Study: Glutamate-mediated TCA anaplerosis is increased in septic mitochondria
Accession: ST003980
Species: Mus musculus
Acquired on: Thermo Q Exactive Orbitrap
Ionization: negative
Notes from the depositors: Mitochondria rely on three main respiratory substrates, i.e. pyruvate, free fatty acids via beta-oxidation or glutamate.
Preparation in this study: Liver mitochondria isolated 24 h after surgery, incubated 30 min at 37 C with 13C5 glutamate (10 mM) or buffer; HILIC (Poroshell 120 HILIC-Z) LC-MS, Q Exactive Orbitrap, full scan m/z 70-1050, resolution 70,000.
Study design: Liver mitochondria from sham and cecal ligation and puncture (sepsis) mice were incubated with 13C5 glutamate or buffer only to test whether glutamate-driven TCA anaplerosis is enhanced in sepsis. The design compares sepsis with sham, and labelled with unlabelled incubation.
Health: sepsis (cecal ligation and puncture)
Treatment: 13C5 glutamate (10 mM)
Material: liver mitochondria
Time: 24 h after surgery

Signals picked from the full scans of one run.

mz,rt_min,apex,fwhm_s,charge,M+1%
447.272,27.70,3.4e5,104,1,29
169.087,27.71,1.2e6,8,1,10
248.081,27.71,2.2e5,7,-,-
381.193,27.72,2.2e6,5,1,22
547.329,27.72,9.5e5,6,1,32
490.314,27.74,3.5e5,6,1,29
408.311,27.75,1.3e6,7,1,20
321.172,27.75,6.0e5,5,1,22
514.286,27.77,1.6e6,5,1,27
278.177,27.77,9.9e5,6,1,17
197.098,27.77,5.5e5,8,1,16
211.135,27.77,4.0e5,84,-,-
366.272,27.77,3.4e5,101,-,-
299.235,27.78,1.6e6,23,1,17
241.182,27.78,3.3e5,11,1,19
194.083,27.78,3.2e5,8,-,-
349.250,27.78,2.2e5,16,-,-
447.136,27.81,1.8e6,5,1,20
360.240,27.81,2.1e5,9,1,21
365.268,27.82,1.5e6,108,-,-
300.219,27.84,4.7e5,9,1,17
239.060,27.86,2.3e5,9,-,-
169.124,27.86,2.2e5,22,-,-
235.135,27.87,1.8e6,7,1,15
324.292,27.87,2.9e5,8,1,25
263.166,27.89,2.6e5,8,-,-
329.245,27.90,3.3e5,5,1,23
227.214,27.91,4.4e5,5,1,13
270.208,27.91,3.7e5,6,-,-
343.213,27.92,2.3e5,6,1,19
419.293,27.97,4.4e5,8,1,31
494.398,27.98,2.5e5,6,1,33
344.245,27.99,1.6e6,8,1,20
342.229,28.00,3.5e5,12,-,-
320.201,28.00,2.3e5,8,-,-
317.245,28.01,5.7e5,7,1,18
257.224,28.01,4.8e5,7,1,15
283.111,28.01,2.7e5,5,-,-
362.282,28.01,2.3e5,8,1,24
467.351,28.02,6.3e5,8,-,-
298.203,28.04,1.0e6,16,1,18
226.182,28.04,2.7e5,13,-,-
288.136,28.04,2.3e5,6,-,-
513.393,28.04,2.1e5,6,1,27
461.361,28.05,5.4e5,5,1,31
515.408,28.05,4.8e5,5,1,33
284.185,28.05,3.1e5,7,-,-
488.408,28.05,2.5e5,5,1,30
483.343,28.06,2.0e6,5,1,28
126.129,28.06,1.2e6,6,1,10
565.346,28.06,7.7e5,4,1,30
562.452,28.06,4.7e5,6,1,27
298.164,28.06,4.5e5,6,1,15
536.431,28.06,3.6e5,6,1,29
352.172,28.06,3.4e5,6,-,-
315.154,28.06,3.4e5,6,-,-
434.176,28.06,3.0e5,7,-,-
476.187,28.06,2.9e5,6,1,20
356.206,28.06,2.7e5,6,-,-
394.183,28.07,3.5e6,6,1,17
412.269,28.07,3.8e5,6,1,32
531.403,28.07,3.1e5,5,1,39
380.168,28.07,2.6e5,6,-,-
514.449,28.08,2.8e5,7,1,33
626.428,28.09,2.6e5,5,1,46
325.149,28.09,2.6e5,8,1,22
241.073,28.09,2.2e5,9,-,-
285.272,28.10,3.6e5,71,-,-
483.153,28.10,2.3e5,13,-,-
431.222,28.11,8.7e5,6,1,29
531.334,28.11,5.3e5,9,1,32
356.245,28.11,3.1e5,5,-,-
280.193,28.12,8.8e5,9,1,17
477.249,28.12,3.9e5,6,1,28
311.187,28.12,2.3e5,5,-,-
315.266,28.13,1.3e6,10,1,19
337.287,28.14,2.5e6,9,1,20
277.145,28.14,7.2e5,5,1,18
290.177,28.14,5.5e5,5,-,-
349.239,28.14,4.6e5,5,1,21
285.117,28.14,4.3e5,5,-,-
284.224,28.14,2.8e5,19,-,-
206.156,28.15,1.1e6,8,1,13
365.246,28.15,4.6e5,8,1,25
393.229,28.17,2.3e6,6,1,24
193.124,28.19,4.9e5,9,-,-
233.155,28.19,2.7e5,8,-,-
242.141,28.20,3.4e5,8,-,-
501.324,28.23,4.9e5,8,1,34
143.072,28.23,2.4e5,9,-,-
297.219,28.24,7.5e5,8,1,17
281.224,28.24,3.2e5,9,1,17
499.308,28.26,7.4e5,7,1,37
357.313,28.26,3.5e5,10,-,-
381.277,28.27,1.5e6,6,1,22
171.139,28.28,9.7e5,8,1,12
215.166,28.28,9.4e5,5,1,13
359.185,28.28,5.0e5,6,1,19
87.045,28.29,4.9e6,5,-,-
241.182,28.29,5.1e5,10,1,17
408.311,28.30,3.7e5,7,1,20
326.307,28.31,4.7e6,7,1,22
271.192,28.32,8.0e5,5,1,18
351.266,28.32,4.9e5,13,1,23
417.266,28.32,4.5e5,6,1,28
255.226,28.32,2.5e5,6,-,-
329.249,28.33,1.1e6,57,-,-
312.266,28.33,2.2e5,9,-,-
269.132,28.34,3.6e5,6,-,-
279.245,28.34,5.2e5,8,1,18
353.180,28.35,2.2e5,8,-,-
87.045,28.36,4.3e6,2,-,-
257.240,28.36,7.2e5,6,-,-
255.226,28.37,4.3e5,6,-,-
337.250,28.38,2.8e5,8,1,26
254.213,28.38,2.1e5,10,-,-
256.229,28.39,4.3e6,7,1,16
491.348,28.39,1.3e6,6,1,27
192.140,28.39,7.8e5,8,1,16
170.119,28.39,3.7e5,12,-,-
243.197,28.39,3.1e5,6,-,-
330.253,28.39,2.9e5,46,-,-
279.208,28.39,2.1e5,11,-,-
172.135,28.40,1.0e6,6,1,12
401.340,28.40,4.0e5,13,1,24
358.261,28.40,3.8e5,6,1,24
226.182,28.40,3.7e5,6,-,-
741.617,28.40,2.7e5,8,1,50
272.224,28.41,3.6e6,8,1,15
364.211,28.41,8.0e5,6,1,21
285.127,28.42,2.2e6,5,1,14
255.240,28.42,4.8e5,10,-,-
308.201,28.42,2.2e5,10,-,-
277.145,28.44,9.8e5,6,1,19
239.166,28.45,7.1e5,5,1,14
353.282,28.46,3.3e5,10,1,23
519.151,28.46,2.8e5,14,-,-
249.154,28.47,6.3e5,16,1,15
497.169,28.48,1.3e6,14,1,28
457.402,28.48,7.3e5,47,1,33
248.081,28.49,8.9e5,16,-,-
220.084,28.49,3.4e5,12,-,-
208.098,28.49,3.0e5,6,-,-
214.145,28.50,2.2e5,5,-,-
367.261,28.51,2.0e6,6,-,-
267.114,28.52,2.3e5,5,-,-
419.240,28.53,2.0e6,16,1,20
445.201,28.53,1.1e6,5,1,23
421.156,28.53,4.2e5,5,-,-
288.219,28.53,3.9e5,6,-,-
641.419,28.54,2.2e5,8,1,53
255.162,28.55,2.7e5,6,-,-
441.335,28.57,3.0e5,6,1,37
491.348,28.59,4.4e5,8,1,35
311.307,28.60,4.0e5,7,1,25
256.244,28.60,2.4e5,10,-,-
248.583,28.60,2.3e5,15,-,-
687.566,28.60,2.1e5,7,1,33
255.226,28.61,1.4e6,9,-,-
741.617,28.61,2.8e5,6,1,46
352.159,28.61,2.6e5,6,-,-
327.218,28.61,2.2e5,7,-,-
395.208,28.61,2.4e5,5,-,-
315.137,28.61,2.3e5,6,-,-
309.242,28.63,4.8e5,24,1,23
299.271,28.63,4.6e5,15,-,-
285.272,28.63,4.6e5,44,-,-
257.177,28.63,2.4e5,6,-,-
367.261,28.64,3.5e6,6,1,20
279.208,28.64,9.7e5,7,1,20
498.291,28.64,6.1e5,5,1,29
95.952,28.64,5.0e5,59,-,-
308.224,28.64,4.9e5,6,1,26
256.230,28.64,4.2e5,7,-,-
116.929,28.64,3.7e5,9,-,-
130.944,28.64,3.6e5,9,-,-
285.208,28.64,2.8e5,9,-,-
214.145,28.64,2.5e5,6,-,-
475.286,28.64,2.4e5,5,-,-
359.292,28.64,2.3e5,18,-,-
653.621,28.64,2.3e5,24,-,-
309.208,28.65,6.8e5,12,1,19
353.282,28.65,3.5e5,12,1,25
313.192,28.65,3.0e5,22,-,-
223.182,28.65,2.5e5,7,-,-
385.224,28.66,8.2e5,5,1,22
340.211,28.66,3.6e5,25,1,24
183.139,28.66,3.5e5,10,-,-
255.199,28.66,3.2e5,8,-,-
553.460,28.66,2.5e5,7,-,-
414.360,28.66,2.2e5,30,-,-
309.154,28.67,1.5e6,7,1,19
413.303,28.67,2.3e5,10,-,-
556.460,28.67,2.1e5,8,1,31
311.224,28.68,9.8e5,12,1,19
465.227,28.68,4.2e5,6,1,21
615.459,28.68,4.1e5,32,-,-
437.326,28.68,2.6e5,31,-,-
276.161,28.69,6.5e5,6,1,21
204.176,28.69,5.3e5,6,1,20
320.224,28.69,2.9e5,7,-,-
302.234,28.71,1.6e6,5,1,14
534.460,28.71,8.2e5,26,-,-
255.227,28.72,2.0e6,15,1,18
298.203,28.73,5.2e5,9,-,-
351.221,28.73,2.4e5,29,-,-
253.182,28.74,2.5e5,7,-,-
140.108,28.75,4.8e5,11,-,-
266.213,28.75,2.2e5,14,-,-
512.478,28.76,1.5e6,24,1,21
539.506,28.76,6.3e5,34,1,39
281.224,28.76,2.4e5,9,-,-
811.674,28.76,2.2e5,18,-,-
616.462,28.76,2.1e5,12,-,-
561.488,28.77,4.0e5,42,-,-
533.456,28.78,2.5e6,26,-,-
313.239,28.78,1.0e6,6,1,21
253.143,28.78,7.2e5,7,1,16
323.221,28.78,3.5e5,31,-,-
511.475,28.79,4.3e6,23,-,-
587.509,28.79,1.3e6,42,1,40
344.245,28.79,4.4e5,15,1,23
265.130,28.79,2.9e5,8,-,-
249.150,28.80,3.5e6,5,1,13
192.140,28.80,2.2e5,7,-,-
248.166,28.81,1.2e6,10,1,17
252.198,28.81,3.3e5,9,1,22
256.192,28.82,4.7e5,6,-,-
291.161,28.83,1.6e6,7,1,18
284.224,28.83,2.5e5,16,-,-
384.240,28.84,4.9e5,12,-,-
601.524,28.84,3.6e5,36,-,-
295.138,28.85,6.2e5,14,1,17
371.329,28.85,5.1e5,6,1,24
256.230,28.85,3.6e5,11,-,-
288.219,28.85,2.8e5,6,-,-
529.449,28.85,2.8e5,7,-,-
279.197,28.85,2.7e5,5,-,-
212.166,28.86,6.0e5,10,1,17
540.465,28.86,2.4e5,14,1,37
87.045,28.87,4.8e6,11,-,-
309.255,28.87,1.1e6,9,1,18
134.047,28.87,9.3e5,377,-,-
125.097,28.87,8.5e5,9,-,-
498.291,28.88,3.2e6,5,1,26
256.244,28.89,2.3e5,4,-,-
531.334,28.91,2.7e5,6,1,43
265.182,28.91,2.7e5,5,1,24
255.227,28.92,1.7e6,11,-,-
317.140,28.92,4.5e5,5,-,-
347.235,28.94,3.1e6,5,1,20
297.112,28.94,1.3e6,6,1,11
194.119,28.94,1.0e6,5,1,11
241.182,28.94,9.2e5,8,1,15
409.308,28.94,8.9e5,5,1,25
338.271,28.94,5.4e5,6,1,24
450.360,28.94,4.8e5,55,1,28
263.166,28.94,3.7e5,6,1,17
337.287,28.94,3.7e5,8,1,19
393.219,28.99,3.2e5,6,1,28
257.240,29.00,2.1e6,19,-,-
220.135,29.00,3.7e5,6,-,-
287.235,29.00,2.5e5,7,-,-
400.217,29.01,4.1e5,6,-,-
296.224,29.01,2.7e5,6,-,-
313.079,29.02,8.2e5,6,-,-
358.261,29.02,5.7e5,7,1,20
297.048,29.02,2.4e5,6,-,-
307.256,29.02,2.2e5,29,-,-
371.329,29.03,2.2e6,11,1,22
283.138,29.03,8.3e5,10,-,-
227.214,29.03,5.6e5,8,-,-
254.250,29.03,2.6e5,6,-,-
285.208,29.04,1.2e6,6,1,19
477.396,29.04,4.5e5,7,1,34
220.147,29.05,2.1e5,9,-,-
352.250,29.06,5.0e5,6,1,26
255.198,29.07,5.0e5,8,1,17
441.371,29.07,4.8e5,7,1,24
238.146,29.08,5.2e5,6,1,16
302.234,29.08,4.3e5,6,1,25
257.132,29.08,3.9e5,7,-,-
287.224,29.08,2.9e5,8,1,26
87.045,29.09,4.5e6,16,-,-
149.061,29.09,3.0e5,8,-,-
332.191,29.10,2.9e5,6,-,-
359.085,29.11,2.6e5,6,-,-
214.182,29.12,1.9e6,212,-,-
255.241,29.12,8.5e5,9,1,19
353.282,29.12,2.6e5,9,1,23
383.256,29.13,1.9e6,6,1,19
358.239,29.13,1.9e6,7,1,23
128.108,29.13,1.7e6,6,-,-
252.198,29.13,2.9e5,15,-,-
419.233,29.13,2.5e5,6,-,-
351.266,29.14,5.1e6,7,1,22
315.255,29.14,1.1e6,6,1,21
222.151,29.14,1.1e6,7,1,18
607.507,29.14,3.5e5,6,1,33
361.250,29.15,3.3e5,6,1,25
264.198,29.15,2.2e5,11,-,-
407.281,29.15,2.2e5,6,-,-
229.181,29.16,2.7e5,10,-,-
269.213,29.17,3.5e5,9,-,-
355.309,29.17,2.2e5,7,-,-
415.355,29.18,3.4e5,17,1,27
361.239,29.19,1.0e6,8,1,22
417.335,29.20,5.1e5,15,1,26
354.175,29.21,2.2e6,5,1,17
423.324,29.21,6.8e5,8,1,25
255.242,29.21,5.9e5,12,-,-
371.293,29.21,2.5e5,8,-,-
306.208,29.21,2.2e5,6,-,-
326.234,29.22,5.9e5,6,1,19
266.213,29.22,5.5e5,7,1,22
365.282,29.22,2.8e5,13,-,-
522.454,29.22,2.2e5,7,1,34
241.182,29.23,7.0e5,5,1,14
233.155,29.24,2.0e6,2,-,-
265.148,29.24,2.5e5,14,-,-
354.266,29.25,4.2e5,5,1,18
251.166,29.25,3.9e5,7,1,18
387.253,29.26,3.6e5,36,-,-
371.329,29.28,1.6e6,6,1,21
129.092,29.29,2.5e5,6,-,-
369.277,29.31,6.2e5,7,1,22
228.161,29.32,3.4e5,12,-,-
288.219,29.33,9.0e5,5,1,15
243.191,29.33,7.1e5,5,1,16
399.324,29.33,4.5e5,14,1,25
337.287,29.33,3.7e5,9,1,23
309.256,29.33,2.2e5,6,-,-
452.280,29.34,1.0e6,127,-,-
96.960,29.35,1.9e6,3,-,-
95.952,29.36,4.2e5,3,-,-
87.045,29.37,4.4e6,12,-,-
347.152,29.37,2.3e6,5,1,17
732.512,29.37,3.4e5,3,1,54
660.455,29.37,2.2e5,3,-,-
79.957,29.37,5.7e5,5,-,-
529.354,29.37,3.7e5,3,-,-
350.126,29.37,2.7e5,5,-,-
553.286,29.37,2.5e5,3,-,-
716.517,29.37,2.5e5,3,-,-
429.156,29.37,2.3e5,5,-,-
297.219,29.38,6.6e5,6,-,-
375.266,29.38,3.1e5,5,-,-
302.234,29.40,1.8e6,6,1,19
453.283,29.40,2.7e5,112,-,-
356.191,29.42,3.1e5,5,1,21
185.155,29.43,6.7e5,12,-,-
415.355,29.46,5.1e5,9,-,-
142.124,29.47,9.4e5,8,1,8
309.154,29.47,8.0e5,21,1,20
299.235,29.47,3.3e5,10,-,-
479.387,29.48,3.9e5,8,1,29
346.261,29.50,8.2e5,7,1,20
429.371,29.50,4.0e5,7,1,25
269.213,29.51,2.4e6,9,1,17
379.157,29.53,7.6e5,9,1,19
247.171,29.53,7.5e5,7,1,15
212.166,29.53,7.2e5,13,1,11
183.012,29.53,4.0e5,8,-,-
372.255,29.53,3.5e5,7,1,27
344.245,29.53,2.5e5,13,1,24
479.243,29.54,2.2e5,5,-,-
315.255,29.55,1.6e6,6,1,21
653.469,29.55,5.4e5,5,1,36
392.288,29.55,2.3e5,5,-,-
355.309,29.56,4.5e6,6,1,20
256.240,29.56,8.8e5,6,1,17
418.305,29.56,6.9e5,6,1,22
313.239,29.56,5.6e5,7,1,20
393.282,29.56,4.2e5,6,1,31
401.315,29.56,2.6e5,6,-,-
459.356,29.56,2.2e5,6,-,-
302.234,29.57,6.1e5,6,1,17
515.419,29.57,3.7e5,7,1,29
197.155,29.58,1.8e6,8,1,13
313.182,29.58,2.6e5,5,1,28
371.293,29.60,2.2e5,20,-,-
333.256,29.61,4.6e5,6,1,25
369.277,29.62,1.1e6,8,1,20
311.224,29.62,3.3e5,8,-,-
317.213,29.62,2.6e5,8,1,26
267.197,29.63,2.4e6,5,1,16
402.233,29.63,2.7e5,5,1,24
401.340,29.64,1.2e6,9,1,28
299.224,29.65,5.1e5,6,1,17
277.182,29.65,3.5e5,9,1,21
291.197,29.66,7.3e5,5,1,21
185.155,29.67,2.3e6,6,1,11
324.255,29.67,2.2e5,7,-,-
457.402,29.68,1.6e6,21,1,29
266.213,29.69,3.9e6,5,-,-
494.296,29.70,7.7e5,5,1,24
267.217,29.71,7.4e5,11,-,-
348.240,29.73,2.2e5,8,-,-
417.277,29.74,2.3e5,6,1,33
265.229,29.74,2.2e5,8,-,-
